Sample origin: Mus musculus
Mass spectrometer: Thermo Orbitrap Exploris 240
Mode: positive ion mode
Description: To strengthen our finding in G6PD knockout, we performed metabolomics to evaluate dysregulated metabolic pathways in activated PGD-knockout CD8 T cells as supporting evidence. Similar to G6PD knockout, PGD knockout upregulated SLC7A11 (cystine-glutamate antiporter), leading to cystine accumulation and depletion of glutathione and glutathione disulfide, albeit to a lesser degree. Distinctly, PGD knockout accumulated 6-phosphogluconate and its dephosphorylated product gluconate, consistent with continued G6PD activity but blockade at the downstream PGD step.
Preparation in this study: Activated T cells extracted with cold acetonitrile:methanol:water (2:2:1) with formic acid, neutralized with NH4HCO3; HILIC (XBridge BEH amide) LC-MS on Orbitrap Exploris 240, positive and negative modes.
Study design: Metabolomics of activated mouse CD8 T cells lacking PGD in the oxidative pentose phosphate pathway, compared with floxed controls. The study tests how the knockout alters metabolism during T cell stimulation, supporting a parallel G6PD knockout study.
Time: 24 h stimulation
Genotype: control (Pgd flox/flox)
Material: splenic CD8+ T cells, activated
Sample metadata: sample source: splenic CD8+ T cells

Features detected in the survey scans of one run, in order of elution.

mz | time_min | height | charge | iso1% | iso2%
374.951 | 15.54 | 2.4e5 | - | - | -
734.924 | 15.54 | 2.4e5 | - | - | -
456.946 | 15.54 | 2.2e5 | - | - | -
294.939 | 15.55 | 2.6e5 | - | - | -
575.977 | 15.55 | 2.4e5 | - | - | -
387.445 | 15.55 | 1.9e5 | - | - | -
694.989 | 15.55 | 1.7e5 | - | - | -
833.892 | 15.55 | 1.5e5 | - | - | -
800.953 | 15.55 | 1.5e5 | - | - | -
505.955 | 15.57 | 4.7e5 | - | - | -
433.023 | 15.57 | 3.4e5 | - | - | -
226.995 | 15.57 | 3.1e5 | - | - | -
718.950 | 15.57 | 2.4e5 | - | - | -
628.959 | 15.57 | 2.1e5 | - | - | -
693.922 | 15.57 | 2.0e5 | - | - | -
722.943 | 15.57 | 1.7e5 | - | - | -
226.981 | 15.59 | 2.9e5 | - | - | -
684.926 | 15.59 | 2.9e5 | - | - | -
534.976 | 15.59 | 2.8e5 | - | - | -
628.394 | 15.59 | 2.3e5 | - | - | -
751.887 | 15.59 | 2.2e5 | - | - | -
792.891 | 15.59 | 1.9e5 | - | - | -
493.974 | 15.59 | 1.7e5 | - | - | -
762.878 | 15.59 | 1.2e5 | - | - | -
456.987 | 15.60 | 1.5e5 | - | - | -
278.944 | 15.60 | 1.4e5 | - | - | -
564.910 | 15.62 | 5.4e5 | - | - | -
510.938 | 15.62 | 4.8e5 | - | - | -
187.004 | 15.62 | 3.1e5 | - | - | -
681.942 | 15.62 | 2.4e5 | - | - | -
538.994 | 15.62 | 1.4e5 | - | - | -
732.875 | 15.62 | 1.3e5 | - | - | -
627.893 | 15.63 | 5.4e5 | - | - | -
227.983 | 15.63 | 4.2e5 | - | - | -
541.954 | 15.63 | 2.6e5 | - | - | -
517.992 | 15.63 | 2.4e5 | - | - | -
406.940 | 15.63 | 2.0e5 | - | - | -
657.903 | 15.63 | 1.8e5 | - | - | -
824.915 | 15.63 | 1.7e5 | - | - | -
350.983 | 15.63 | 1.5e5 | - | - | -
547.381 | 15.63 | 1.4e5 | - | - | -
227.660 | 15.65 | 5.3e5 | - | - | -
333.956 | 15.65 | 4.4e5 | - | - | -
129.957 | 15.65 | 4.3e5 | - | - | -
447.941 | 15.65 | 4.1e5 | - | - | -
351.013 | 15.65 | 4.1e5 | - | - | -
469.948 | 15.65 | 3.2e5 | - | - | -
433.022 | 15.65 | 3.1e5 | - | - | -
587.881 | 15.65 | 2.7e5 | - | - | -
292.969 | 15.65 | 2.4e5 | - | - | -
698.904 | 15.65 | 2.4e5 | - | - | -
885.883 | 15.65 | 2.4e5 | - | - | -
616.901 | 15.65 | 2.2e5 | - | - | -
374.975 | 15.65 | 2.1e5 | - | - | -
587.392 | 15.65 | 2.1e5 | - | - | -
488.943 | 15.65 | 1.7e5 | - | - | -
387.933 | 15.65 | 1.6e5 | - | - | -
692.856 | 15.65 | 1.6e5 | - | - | -
442.951 | 15.65 | 1.4e5 | - | - | -
775.926 | 15.65 | 1.4e5 | - | - | -
861.922 | 15.66 | 5.8e5 | - | - | -
357.923 | 15.66 | 4.8e5 | - | - | -
575.901 | 15.66 | 4.0e5 | - | - | -
435.961 | 15.66 | 3.6e5 | - | - | -
172.980 | 15.66 | 2.7e5 | - | - | -
226.995 | 15.66 | 2.5e5 | - | - | -
680.875 | 15.66 | 2.5e5 | - | - | -
786.983 | 15.66 | 2.4e5 | - | - | -
740.896 | 15.66 | 2.0e5 | - | - | -
360.947 | 15.66 | 1.7e5 | - | - | -
632.912 | 15.66 | 1.7e5 | - | - | -
428.947 | 15.66 | 1.6e5 | - | - | -
790.917 | 15.66 | 1.4e5 | - | - | -
892.922 | 15.66 | 1.2e5 | - | - | -
616.413 | 15.68 | 5.3e5 | - | - | -
510.950 | 15.68 | 3.9e5 | - | - | -
873.902 | 15.68 | 3.3e5 | - | - | -
768.940 | 15.68 | 2.5e5 | - | - | -
598.872 | 15.68 | 2.3e5 | - | - | -
955.905 | 15.68 | 2.0e5 | - | - | -
678.932 | 15.68 | 1.8e5 | - | - | -
838.963 | 15.68 | 1.7e5 | - | - | -
616.979 | 15.68 | 1.5e5 | - | - | -
493.910 | 15.68 | 1.5e5 | - | - | -
609.994 | 15.69 | 3.5e5 | - | - | -
960.966 | 15.69 | 2.7e5 | - | - | -
915.405 | 15.69 | 2.1e5 | - | - | -
456.925 | 15.69 | 2.0e5 | - | - | -
523.908 | 15.69 | 1.5e5 | - | - | -
821.912 | 15.69 | 1.4e5 | - | - | -
926.885 | 15.69 | 1.2e5 | - | - | -
820.921 | 15.71 | 7.2e5 | 2 | 57 | -
727.438 | 15.71 | 6.7e5 | 2 | 73 | -
563.935 | 15.71 | 6.5e5 | - | - | -
878.962 | 15.71 | 6.0e5 | - | - | -
809.441 | 15.71 | 4.7e5 | 2 | 111 | -
780.420 | 15.71 | 4.5e5 | - | - | -
399.927 | 15.71 | 4.3e5 | - | - | -
862.423 | 15.71 | 4.1e5 | - | - | -
350.987 | 15.71 | 4.0e5 | - | - | -
432.985 | 15.71 | 3.8e5 | - | - | -
788.938 | 15.71 | 3.3e5 | - | - | -
907.984 | 15.71 | 2.8e5 | 2 | 60 | -
514.988 | 15.71 | 2.7e5 | - | - | -
814.000 | 15.71 | 2.7e5 | 2 | 54 | -
440.427 | 15.71 | 2.6e5 | - | - | -
891.945 | 15.71 | 2.6e5 | - | - | -
428.935 | 15.71 | 2.5e5 | - | - | -
604.935 | 15.71 | 2.4e5 | - | - | -
792.400 | 15.71 | 2.3e5 | - | - | -
374.947 | 15.71 | 2.2e5 | - | - | -
744.979 | 15.71 | 2.2e5 | - | - | -
592.940 | 15.71 | 2.1e5 | - | - | -
579.931 | 15.71 | 1.7e5 | - | - | -
187.006 | 15.71 | 1.7e5 | - | - | -
393.210 | 15.71 | 1.6e5 | - | - | -
334.956 | 15.71 | 1.5e5 | - | - | -
849.942 | 15.72 | 7.2e5 | 2 | 66 | -
810.920 | 15.72 | 6.8e5 | 1 | 22 | -
691.496 | 15.72 | 5.3e5 | - | - | -
551.940 | 15.72 | 4.7e5 | - | - | -
709.896 | 15.72 | 4.4e5 | - | - | -
902.924 | 15.72 | 4.3e5 | - | - | -
604.921 | 15.72 | 4.0e5 | 2 | 40 | -
657.415 | 15.72 | 3.8e5 | - | - | -
931.945 | 15.72 | 3.6e5 | 2 | 71 | -
476.962 | 15.72 | 3.3e5 | - | - | -
950.964 | 15.72 | 3.0e5 | - | - | -
833.402 | 15.72 | 2.8e5 | - | - | -
596.928 | 15.72 | 2.8e5 | - | - | -
470.437 | 15.72 | 2.6e5 | - | - | -
269.016 | 15.72 | 2.5e5 | - | - | -
944.426 | 15.72 | 2.4e5 | - | - | -
268.979 | 15.72 | 2.3e5 | - | - | -
514.983 | 15.72 | 2.2e5 | - | - | -
543.982 | 15.72 | 2.2e5 | - | - | -
816.926 | 15.72 | 2.1e5 | - | - | -
870.941 | 15.72 | 1.9e5 | - | - | -
514.967 | 15.72 | 1.6e5 | - | - | -
524.954 | 15.72 | 1.6e5 | - | - | -
620.938 | 15.72 | 1.6e5 | - | - | -
538.942 | 15.72 | 1.4e5 | - | - | -
596.980 | 15.72 | 1.4e5 | - | - | -
670.873 | 15.72 | 1.3e5 | - | - | -
638.013 | 15.74 | 3.5e5 | 2 | 44 | -
292.971 | 15.74 | 3.1e5 | - | - | -
445.487 | 15.74 | 2.8e5 | - | - | -
500.992 | 15.74 | 2.7e5 | - | - | -
226.996 | 15.74 | 2.6e5 | - | - | -
867.483 | 15.74 | 2.5e5 | 2 | 164 | -
185.115 | 15.74 | 2.1e5 | - | - | -
961.466 | 15.74 | 1.9e5 | - | - | -
444.944 | 15.74 | 1.8e5 | - | - | -
710.397 | 15.74 | 1.8e5 | - | - | -
952.943 | 15.74 | 1.6e5 | - | - | -
552.440 | 15.74 | 1.6e5 | - | - | -
292.974 | 15.74 | 1.3e5 | - | - | -
825.980 | 15.75 | 5.9e5 | 2 | 57 | -
428.447 | 15.75 | 5.1e5 | - | - | -
458.971 | 15.75 | 5.0e5 | - | - | -
498.957 | 15.75 | 4.3e5 | - | - | -
575.412 | 15.75 | 4.3e5 | - | - | -
534.410 | 15.75 | 4.1e5 | 2 | 48 | -
772.999 | 15.75 | 4.1e5 | 2 | 55 | -
785.480 | 15.75 | 3.8e5 | - | - | -
739.906 | 15.75 | 3.8e5 | 2 | 48 | -
686.924 | 15.75 | 3.7e5 | - | - | -
418.989 | 15.75 | 3.7e5 | - | - | -
492.943 | 15.75 | 3.5e5 | - | - | -
919.964 | 15.75 | 3.3e5 | 2 | 84 | -
416.466 | 15.75 | 3.0e5 | - | - | -
879.463 | 15.75 | 2.9e5 | - | - | -
336.986 | 15.75 | 2.6e5 | - | - | -
377.946 | 15.75 | 2.0e5 | - | - | -
555.001 | 15.75 | 2.0e5 | - | - | -
751.887 | 15.75 | 1.9e5 | - | - | -
710.963 | 15.75 | 1.7e5 | - | - | -
874.403 | 15.75 | 1.7e5 | 2 | 116 | -
855.001 | 15.75 | 1.6e5 | - | - | -
584.985 | 15.75 | 1.6e5 | - | - | -
787.961 | 15.75 | 1.5e5 | - | - | -
517.964 | 15.75 | 1.5e5 | - | - | -
387.445 | 15.75 | 1.2e5 | - | - | -
948.985 | 15.77 | 7.2e5 | 1 | 27 | -
703.477 | 15.77 | 6.7e5 | - | - | -
602.923 | 15.77 | 6.6e5 | - | - | -
481.428 | 15.77 | 5.8e5 | 2 | 78 | -
706.934 | 15.77 | 5.3e5 | - | - | -
742.968 | 15.77 | 4.9e5 | - | - | -
791.899 | 15.77 | 4.2e5 | - | - | -
914.904 | 15.77 | 3.9e5 | - | - | -
943.925 | 15.77 | 3.7e5 | - | - | -
732.498 | 15.77 | 3.5e5 | - | - | -
903.424 | 15.77 | 3.0e5 | - | - | -
292.951 | 15.77 | 3.0e5 | - | - | -
891.444 | 15.77 | 2.9e5 | - | - | -
228.992 | 15.77 | 2.9e5 | - | - | -
972.946 | 15.77 | 2.8e5 | 2 | 60 | -
574.945 | 15.77 | 2.5e5 | - | - | -
522.931 | 15.77 | 2.4e5 | - | - | -
